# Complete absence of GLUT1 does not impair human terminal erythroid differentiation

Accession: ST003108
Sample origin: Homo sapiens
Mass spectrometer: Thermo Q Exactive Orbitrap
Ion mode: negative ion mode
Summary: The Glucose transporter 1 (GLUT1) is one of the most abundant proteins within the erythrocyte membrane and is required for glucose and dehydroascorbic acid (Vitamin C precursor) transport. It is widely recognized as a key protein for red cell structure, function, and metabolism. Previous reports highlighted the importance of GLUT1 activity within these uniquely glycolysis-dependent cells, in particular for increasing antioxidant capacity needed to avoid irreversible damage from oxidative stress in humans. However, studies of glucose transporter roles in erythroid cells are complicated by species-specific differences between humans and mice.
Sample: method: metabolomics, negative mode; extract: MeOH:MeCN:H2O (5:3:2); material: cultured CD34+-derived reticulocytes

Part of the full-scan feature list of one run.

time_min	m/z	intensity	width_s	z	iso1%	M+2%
4.00	344.8749	3.5e3	7	-	-	-
4.00	158.9430	2.9e3	10	-	-	-
4.00	683.1726	2.5e3	4	-	-	-
4.01	181.0085	4.4e4	9	-	-	-
4.01	220.9130	3.0e4	11	-	-	-
4.01	100.9841	2.9e4	12	-	-	-
4.01	102.9553	2.3e4	14	-	-	-
4.01	134.9718	2.0e4	9	-	-	-
4.01	204.9126	2.0e4	10	-	-	-
4.01	262.9551	9.9e3	9	-	-	-
4.01	282.9580	9.6e3	9	-	-	-
4.01	240.9461	8.5e3	15	-	-	-
4.01	224.9333	8.1e3	8	-	-	-
4.01	156.9638	6.2e3	6	-	-	-
4.01	150.9613	5.1e3	10	-	-	-
4.01	139.9093	4.5e3	13	-	-	-
4.01	342.8527	3.4e3	8	-	-	-
4.01	206.9669	2.7e3	6	-	-	-
4.01	306.9190	2.6e3	6	-	-	-
4.01	384.9510	2.4e3	6	-	-	-
4.02	84.9891	6.3e4	13	-	-	-
4.02	178.9330	1.5e4	9	-	-	-
4.02	122.9662	1.5e4	9	-	-	-
4.02	138.9976	8.0e3	11	-	-	-
4.02	101.9794	7.6e3	9	-	-	-
4.02	108.0052	6.7e3	8	-	-	-
4.02	258.9129	4.5e3	8	-	-	-
4.02	224.9153	3.9e3	10	-	-	-
4.02	218.8949	3.8e3	7	-	-	-
4.02	302.8644	3.8e3	10	-	-	-
4.02	236.8612	3.8e3	9	-	-	-
4.02	238.8845	3.4e3	9	-	-	-
4.02	320.9135	2.9e3	9	-	-	-
4.03	180.9252	2.6e4	11	-	-	-
4.03	220.9440	2.0e4	8	-	-	-
4.03	244.8744	1.5e4	10	-	-	-
4.03	164.9770	1.2e4	8	-	-	-
4.03	182.9223	9.5e3	11	-	-	-
4.03	104.9524	8.9e3	8	-	-	-
4.03	208.9204	8.6e3	11	-	-	-
4.03	178.9782	6.4e3	8	-	-	-
4.03	129.9744	6.0e3	9	-	-	-
4.03	368.8934	4.9e3	9	-	-	-
4.03	264.9263	4.6e3	10	-	-	-
4.03	184.9150	4.3e3	13	-	-	-
4.03	248.8948	4.2e3	7	-	-	-
4.03	386.9427	3.9e3	7	-	-	-
4.03	284.8982	3.7e3	5	-	-	-
4.03	260.9756	3.1e3	11	-	-	-
4.03	260.8924	3.0e3	4	-	-	-
4.03	222.9153	3.0e3	11	-	-	-
4.03	364.9607	2.6e3	9	-	-	-
4.03	266.9052	2.4e3	4	-	-	-
4.03	396.8886	2.4e3	4	-	-	-
4.04	246.9809	5.7e4	9	1	8	-
4.04	286.9737	3.0e4	7	-	-	-
4.04	176.9827	2.8e4	19	-	-	-
4.04	310.9350	2.7e4	10	-	-	-
4.04	244.9629	1.8e4	9	-	-	-
4.04	286.9164	1.5e4	9	-	-	-
4.04	376.9066	1.5e4	7	-	-	-
4.04	143.9902	1.3e4	9	-	-	-
4.04	368.9768	7.9e3	9	-	-	-
4.04	272.9005	7.0e3	9	-	-	-
4.04	284.8673	6.5e3	9	-	-	-
4.04	302.9476	6.3e3	9	-	-	-
4.04	263.0124	5.6e3	7	-	-	-
4.04	290.9242	5.5e3	6	-	-	-
4.04	378.9223	5.2e3	7	-	-	-
4.04	288.8876	4.5e3	5	-	-	-
4.04	278.9031	4.4e3	9	-	-	-
4.04	410.9042	4.4e3	8	-	-	-
4.04	354.9038	4.2e3	8	-	-	-
4.04	186.9381	4.1e3	11	-	-	-
4.04	432.8729	4.1e3	8	-	-	-
4.04	129.0179	4.0e3	7	-	-	-
4.04	288.9010	3.5e3	12	-	-	-
4.04	330.9425	3.1e3	9	-	-	-
4.04	474.8833	2.9e3	7	-	-	-
4.04	168.9720	2.7e3	4	-	-	-
4.04	198.9357	2.6e3	7	-	-	-
4.04	394.8960	2.6e3	5	-	-	-
4.04	436.9639	2.3e3	3	-	-	-
4.04	200.8885	2.2e3	10	-	-	-
4.05	228.9314	5.8e4	10	-	-	-
4.05	190.9541	4.5e4	12	-	-	-
4.05	232.9651	4.3e4	10	1	6	-
4.05	270.9424	4.0e4	7	-	-	-
4.05	268.9243	2.2e4	8	-	-	-
4.05	222.9363	2.1e4	9	-	-	-
4.05	244.9055	2.0e4	8	-	-	-
4.05	272.9580	1.9e4	9	-	-	-
4.05	256.9266	1.7e4	10	-	-	-
4.05	262.9291	1.7e4	10	-	-	-
4.05	294.9035	1.5e4	8	-	-	-
4.05	392.9381	1.3e4	6	-	-	-
4.05	326.9088	1.2e4	8	-	-	-
4.05	400.8679	1.1e4	5	-	-	-
4.05	286.8904	1.1e4	7	-	-	-
4.05	220.9182	9.2e3	10	-	-	-
4.05	268.9421	8.8e3	7	-	-	-
4.05	304.9399	8.5e3	8	-	-	-
4.05	248.9392	8.3e3	11	-	-	-
4.05	230.9471	7.9e3	9	-	-	-
4.05	206.9282	7.4e3	10	-	-	-
4.05	328.9007	7.2e3	8	-	-	-
4.05	392.8809	7.1e3	7	-	-	-
4.05	223.0198	6.8e3	8	-	-	-
4.05	368.9193	6.0e3	8	-	-	-
4.05	352.8627	6.0e3	10	-	-	-
4.05	458.9100	5.7e3	7	-	-	-
4.05	142.9949	5.5e3	7	-	-	-
4.05	362.8910	5.2e3	8	-	-	-
4.05	330.8980	4.9e3	7	-	-	-
4.05	345.0155	4.4e3	9	-	-	-
4.05	416.8418	4.3e3	7	-	-	-
4.05	144.9742	4.3e3	6	-	-	-
4.05	164.9629	4.0e3	8	-	-	-
4.05	157.0106	3.9e3	19	-	-	-
4.05	312.8931	3.9e3	7	-	-	-
4.05	368.8360	3.6e3	9	-	-	-
4.05	440.8602	3.5e3	8	-	-	-
4.05	330.9999	3.3e3	10	-	-	-
4.05	474.9408	3.0e3	6	-	-	-
4.05	498.9018	2.8e3	3	-	-	-
4.05	226.9310	2.7e3	10	-	-	-
4.05	280.8951	2.7e3	8	-	-	-
4.05	289.9483	2.5e3	11	-	-	-
4.05	450.9224	2.2e3	6	-	-	-
4.06	166.9927	2.9e4	13	-	-	-
4.06	334.8962	1.9e4	8	-	-	-
4.06	416.8993	8.2e3	6	-	-	-
4.06	344.9319	6.7e3	7	-	-	-
4.06	326.8779	5.4e3	8	-	-	-
4.06	202.9519	4.4e3	7	-	-	-
4.06	408.9118	4.2e3	8	-	-	-
4.06	434.8661	3.5e3	4	-	-	-
4.06	145.0493	3.5e3	7	-	-	-
4.06	444.8938	3.3e3	6	-	-	-
4.06	305.0231	3.3e3	6	-	-	-
4.06	344.9581	3.1e3	9	-	-	-
4.06	396.9716	3.1e3	8	-	-	-
4.06	350.9451	2.7e3	5	-	-	-
4.06	312.8623	2.7e3	8	-	-	-
4.06	392.8548	2.6e3	8	-	-	-
4.06	370.8905	2.6e3	5	-	-	-
4.06	154.9950	2.1e3	5	-	-	-
4.06	460.9256	2.0e3	4	-	-	-
4.06	352.9456	1.7e4	9	-	-	-
4.06	314.9687	1.1e4	10	-	-	-
4.06	296.9192	9.8e3	10	-	-	-
4.06	152.9769	9.1e3	13	-	-	-
4.06	350.8701	7.5e3	6	-	-	-
4.06	248.9133	6.7e3	7	-	-	-
4.06	354.9612	6.0e3	8	-	-	-
4.06	302.9161	5.8e3	9	-	-	-
4.06	434.9485	4.6e3	8	-	-	-
4.06	300.9529	4.6e3	9	-	-	-
4.06	262.8717	4.5e3	10	-	-	-
4.06	482.8707	4.3e3	7	-	-	-
4.06	198.8915	4.2e3	11	-	-	-
4.06	194.9879	3.7e3	10	-	-	-
4.06	314.8854	3.7e3	5	-	-	-
4.06	288.9319	3.7e3	8	-	-	-
4.06	410.9873	3.5e3	8	-	-	-
4.06	291.0074	3.2e3	9	-	-	-
4.06	326.9662	3.0e3	4	-	-	-
4.06	366.8705	2.7e3	10	-	-	-
4.06	384.8674	2.5e3	8	-	-	-
4.06	198.9748	2.4e3	4	-	-	-
4.06	378.8649	2.4e3	5	-	-	-
4.06	234.9808	2.2e3	3	-	-	-
4.07	188.9384	3.5e4	9	-	-	-
4.07	162.9668	2.1e4	42	-	-	-
4.07	206.8972	2.0e4	13	-	-	-
4.07	218.9494	1.5e4	11	-	-	-
4.07	328.9843	1.4e4	8	-	-	-
4.07	310.8776	1.1e4	7	-	-	-
4.07	246.8977	1.0e4	8	-	-	-
4.07	209.0037	6.3e3	8	-	-	-
4.07	206.9492	4.2e3	10	-	-	-
4.07	350.8388	3.8e3	7	-	-	-
4.07	330.9166	2.9e3	13	-	-	-
4.07	262.8527	2.6e3	14	-	-	-
4.07	186.9287	2.6e3	3	-	-	-
4.07	91.0275	2.6e3	11	-	-	-
4.07	114.0546	2.4e3	19	-	-	-
4.07	276.9916	2.3e3	4	-	-	-
4.07	123.0550	2.3e3	4	-	-	-
4.07	136.9674	2.0e3	6	-	-	-
4.08	338.9298	9.9e3	8	-	-	-
4.08	260.9056	9.5e3	10	-	-	-
4.08	198.9651	6.7e3	16	-	-	-
4.08	420.9328	3.7e3	7	-	-	-
4.08	100.9631	2.4e3	29	-	-	-
4.08	390.8319	2.3e3	5	-	-	-
4.08	224.0318	2.3e3	19	-	-	-
4.08	210.9175	2.1e3	13	-	-	-
4.08	150.0080	2.0e3	4	-	-	-
4.08	191.1069	1.9e3	4	-	-	-
